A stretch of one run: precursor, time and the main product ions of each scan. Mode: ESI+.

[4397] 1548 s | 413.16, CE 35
162.8301 (68), 253.9696 (45), 301.1523 (145), 306.1317 (44), 312.2483 (613), 339.8030 (41), 343.8801 (271), 348.9309 (98), 350.2823 (33), 357.9173 (656), 358.7571 (522), 377.3985 (30), 394.9514 (1000)

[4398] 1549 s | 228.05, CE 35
137.9281 (139), 138.9474 (763), 141.9469 (52), 153.9977 (146), 156.0479 (208), 168.0455 (68), 182.0096 (720), 186.0179 (353), 186.8903 (238), 200.0599 (1000), 210.0938 (120)

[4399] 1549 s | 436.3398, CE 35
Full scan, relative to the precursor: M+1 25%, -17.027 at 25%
359.0340 (67), 360.4451 (42), 391.1119 (1000), 418.1623 (60), 428.2951 (91)

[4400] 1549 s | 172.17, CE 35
60.0159 (72), 88.9225 (64), 113.0673 (69), 125.9622 (76), 130.8802 (1000), 149.0638 (55), 153.9216 (221), 154.8092 (161), 157.0300 (183)

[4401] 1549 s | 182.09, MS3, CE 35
94.6119 (52), 136.0861 (364), 165.0534 (1000)

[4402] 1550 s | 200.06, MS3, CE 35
73.6605 (141), 81.9130 (112), 110.0455 (76), 111.0717 (701), 127.9736 (351), 153.9737 (1000), 156.0603 (516), 171.4480 (84)

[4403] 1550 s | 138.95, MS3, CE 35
55.5621 (876), 96.8854 (1000), 104.5648 (441)

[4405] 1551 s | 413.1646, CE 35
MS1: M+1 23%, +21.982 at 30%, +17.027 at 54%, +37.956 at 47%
200.9062 (39), 255.2197 (44), 275.1005 (48), 304.0939 (34), 306.9650 (110), 343.8603 (32), 357.9445 (117), 372.4328 (31), 377.1201 (179), 378.2468 (34), 395.1037 (1000), 404.3573 (93)

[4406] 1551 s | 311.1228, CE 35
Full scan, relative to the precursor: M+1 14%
136.0527 (60), 165.0046 (223), 182.1004 (1000), 293.1508 (40), 294.2035 (69)

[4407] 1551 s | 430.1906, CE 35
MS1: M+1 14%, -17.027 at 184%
267.8449 (32), 286.3069 (37), 314.1029 (85), 340.1895 (35), 362.9249 (37), 367.2050 (64), 384.4420 (31), 389.0388 (58), 393.2394 (41), 395.1920 (32), 397.7549 (171), 412.9037 (1000), 418.2660 (54), 419.3203 (75), 420.4251 (41)

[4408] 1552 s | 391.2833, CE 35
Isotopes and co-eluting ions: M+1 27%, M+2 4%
149.0558 (1000), 149.9086 (218), 166.8199 (137), 178.1445 (195), 212.7997 (46), 217.2187 (73), 227.0840 (90), 230.0508 (105), 245.0004 (438), 260.1167 (98), 271.0672 (48), 278.9237 (374), 279.9857 (820), 295.0038 (50), 311.2250 (56), 319.9445 (48), 326.2127 (68), 327.4037 (947), 330.1554 (42), 342.7665 (78), 347.0217 (267), 348.4101 (185), 360.0770 (217), 360.9897 (79), 371.9316 (153), 374.2072 (894), 383.1656 (270), 384.8380 (40)

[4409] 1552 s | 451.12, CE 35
171.9748 (362), 226.1287 (181), 233.0247 (108), 271.8561 (169), 289.0223 (147), 349.3776 (301), 359.1093 (188), 362.0507 (129), 389.1939 (74), 390.8570 (705), 415.1660 (231), 433.4502 (161), 436.3779 (1000)

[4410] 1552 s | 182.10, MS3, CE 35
136.0247 (245), 165.0639 (1000)

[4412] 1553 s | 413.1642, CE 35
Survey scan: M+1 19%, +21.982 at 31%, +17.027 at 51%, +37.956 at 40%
251.0840 (69), 306.8813 (82), 312.7187 (76), 337.1104 (31), 357.7962 (43), 377.0293 (266), 395.0358 (1000)

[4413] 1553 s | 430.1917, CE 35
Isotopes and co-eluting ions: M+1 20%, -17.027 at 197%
149.2209 (193), 406.9917 (542), 413.1023 (1000), 415.2686 (188)

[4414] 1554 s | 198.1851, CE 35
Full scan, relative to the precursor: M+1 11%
66.9609 (72), 70.9508 (52), 82.0399 (100), 82.9276 (1000), 85.9269 (77), 92.9319 (145), 94.9774 (432), 96.9198 (697), 99.9309 (187), 106.9919 (142), 109.0075 (81), 109.9710 (189), 111.0255 (456), 114.0721 (140), 121.0767 (356), 128.0260 (431), 135.0353 (295), 137.1257 (84), 138.8228 (67), 140.1543 (45), 142.1442 (50), 152.0012 (123), 154.1713 (102), 157.0759 (303), 162.9933 (133), 166.0925 (45), 170.1415 (44), 180.0149 (200)

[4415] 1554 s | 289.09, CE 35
126.9540 (1000), 170.7944 (34), 247.8575 (48)

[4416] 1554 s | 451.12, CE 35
193.2066 (513), 229.1838 (136), 246.2352 (394), 288.9426 (147), 303.1070 (303), 317.3549 (1000), 349.3966 (311), 362.1930 (638), 407.3682 (351), 434.1103 (302)

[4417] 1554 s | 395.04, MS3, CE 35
367.3457 (322), 377.1084 (1000)

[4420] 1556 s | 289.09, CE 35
75.3851 (44), 126.9906 (1000), 271.2329 (55)

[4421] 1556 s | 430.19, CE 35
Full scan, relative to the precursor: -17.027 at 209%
296.1140 (66), 341.0411 (125), 384.3681 (312), 395.0877 (85), 409.4039 (268), 412.4992 (397), 413.2137 (1000), 422.0020 (282)

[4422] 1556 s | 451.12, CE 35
192.7805 (148), 276.1867 (333), 304.2906 (162), 336.0904 (480), 391.2425 (352), 432.9063 (97), 445.0096 (1000)

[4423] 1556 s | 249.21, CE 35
117.0172 (51), 132.9370 (55), 172.8900 (1000), 217.0031 (95), 231.0600 (73)

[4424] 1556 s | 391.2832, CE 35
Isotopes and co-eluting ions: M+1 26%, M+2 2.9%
120.9465 (68), 145.0936 (77), 148.9711 (1000), 150.0487 (620), 167.0144 (454), 167.9498 (465), 177.8781 (68), 195.1313 (63), 212.8971 (476), 227.2641 (263), 230.1347 (117), 245.1527 (318), 262.8327 (122), 279.0580 (774), 279.8617 (642), 288.9641 (654), 306.2050 (148), 312.0282 (81), 313.3746 (99), 318.2317 (300), 318.8379 (162), 327.7946 (569), 348.0995 (76), 350.6609 (172), 360.3053 (157), 374.2599 (729), 380.9910 (150), 383.1358 (308)

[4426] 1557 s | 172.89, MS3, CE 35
114.7581 (91), 116.8828 (1000)

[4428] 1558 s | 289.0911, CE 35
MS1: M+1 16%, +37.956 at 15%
126.8716 (1000), 271.0242 (30)

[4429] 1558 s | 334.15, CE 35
184.9935 (43), 185.8044 (86), 191.2351 (31), 193.2120 (63), 201.8059 (44), 255.9169 (79), 261.9074 (64), 269.8701 (57), 274.1432 (43), 289.0161 (1000), 305.0535 (90), 315.9950 (62), 317.0785 (59), 323.0421 (106), 325.2767 (270)

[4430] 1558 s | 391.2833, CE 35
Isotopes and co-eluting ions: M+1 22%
149.0155 (98), 149.9548 (223), 166.8365 (972), 168.1819 (147), 177.0298 (194), 213.0443 (108), 245.2527 (1000), 278.8423 (337), 279.9067 (750), 289.2560 (80), 302.2401 (61), 360.6972 (165), 374.4245 (370)

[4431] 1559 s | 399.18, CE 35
172.1658 (119), 311.6842 (1000), 353.0580 (101), 357.6590 (382)

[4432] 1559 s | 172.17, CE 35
59.9156 (45), 105.0179 (43), 130.8398 (1000), 148.9511 (38), 151.8919 (50), 153.9415 (232)

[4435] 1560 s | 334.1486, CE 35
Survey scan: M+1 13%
179.0677 (116), 186.8180 (423), 287.3286 (68), 288.9349 (1000), 301.0668 (179), 317.2097 (96), 319.0202 (136), 326.2715 (94)

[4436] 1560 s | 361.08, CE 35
199.0939 (168), 241.1506 (83), 253.1251 (169), 254.0479 (228), 264.0100 (122), 271.0658 (143), 290.0312 (202), 314.9600 (129), 325.8906 (35), 340.7586 (256), 342.1078 (228), 342.7607 (918), 345.0970 (113), 352.3925 (1000)

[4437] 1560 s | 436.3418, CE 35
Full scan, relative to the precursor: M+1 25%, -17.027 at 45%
303.9326 (122), 374.3079 (68), 375.2025 (39), 377.1694 (62), 391.0541 (1000), 403.2920 (37), 418.2094 (303), 421.0870 (55)

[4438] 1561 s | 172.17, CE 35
130.9415 (1000), 148.8202 (60), 154.9845 (43)

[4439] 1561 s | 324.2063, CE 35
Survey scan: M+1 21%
163.1894 (43), 242.8150 (56), 268.3010 (229), 269.1618 (1000)

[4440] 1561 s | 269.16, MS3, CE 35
212.1051 (139), 213.1402 (1000), 253.3034 (85)

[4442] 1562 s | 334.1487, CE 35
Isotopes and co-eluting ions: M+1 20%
148.1375 (32), 172.0266 (30), 202.9655 (49), 289.1008 (1000), 292.9466 (51), 297.9427 (44), 317.0810 (173)

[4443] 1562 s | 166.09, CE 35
119.9740 (1000), 148.9822 (92)

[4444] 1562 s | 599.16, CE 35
310.1856 (111), 311.1435 (1000), 321.3279 (52), 407.4724 (158), 484.3224 (151), 557.9473 (213), 563.6365 (182), 590.0942 (303)

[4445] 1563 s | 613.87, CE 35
349.0750 (304), 443.4001 (1000), 566.8387 (646), 595.9232 (169)

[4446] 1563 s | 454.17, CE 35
288.9823 (969), 355.3358 (622), 379.6987 (828), 401.0635 (579), 408.0906 (1000), 435.0114 (492), 436.0724 (373), 451.7147 (673)

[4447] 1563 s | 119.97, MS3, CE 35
90.8859 (166), 92.9645 (858), 103.0128 (1000)

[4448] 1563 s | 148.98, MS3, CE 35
130.9922 (1000)

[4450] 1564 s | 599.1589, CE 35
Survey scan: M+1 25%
311.0190 (1000), 437.2769 (310), 496.9439 (97), 501.3701 (250), 550.8177 (383), 556.7979 (289), 580.1793 (49), 582.0726 (69)

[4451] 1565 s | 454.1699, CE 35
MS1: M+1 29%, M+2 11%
161.0523 (413), 228.8836 (287), 288.9626 (1000), 292.3594 (190), 343.3053 (278), 365.1271 (265), 391.1766 (114), 407.7690 (841), 416.8709 (249), 437.3004 (443)

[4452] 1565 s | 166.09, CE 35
119.9363 (1000), 148.9638 (94)

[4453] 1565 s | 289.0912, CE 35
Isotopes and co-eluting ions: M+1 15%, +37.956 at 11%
126.9988 (940), 127.9411 (1000), 231.0870 (33), 243.9895 (36), 247.8736 (32), 255.2087 (31), 260.3019 (33), 272.3002 (162)

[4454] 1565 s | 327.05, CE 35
175.0524 (110), 176.8663 (39), 198.2380 (61), 215.0892 (256), 229.2136 (102), 233.0295 (134), 251.0076 (1000), 268.9612 (53), 270.2265 (385), 271.2009 (151), 285.8372 (114), 291.1320 (37), 300.2384 (40), 303.8396 (34), 309.0676 (196)

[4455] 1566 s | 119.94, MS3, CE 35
91.2061 (122), 93.0437 (1000), 103.0110 (123)

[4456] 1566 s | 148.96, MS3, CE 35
130.8425 (1000)

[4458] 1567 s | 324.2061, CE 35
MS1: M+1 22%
268.2316 (1000)

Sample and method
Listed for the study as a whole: food metagenome, blank sample
Mass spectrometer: LTQ-FT (Thermo Fisher Scientific)
Sample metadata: organism: food metagenome; food: Tofu
Study: Untargeted metabolome analysis of foods using LC-MS (1)
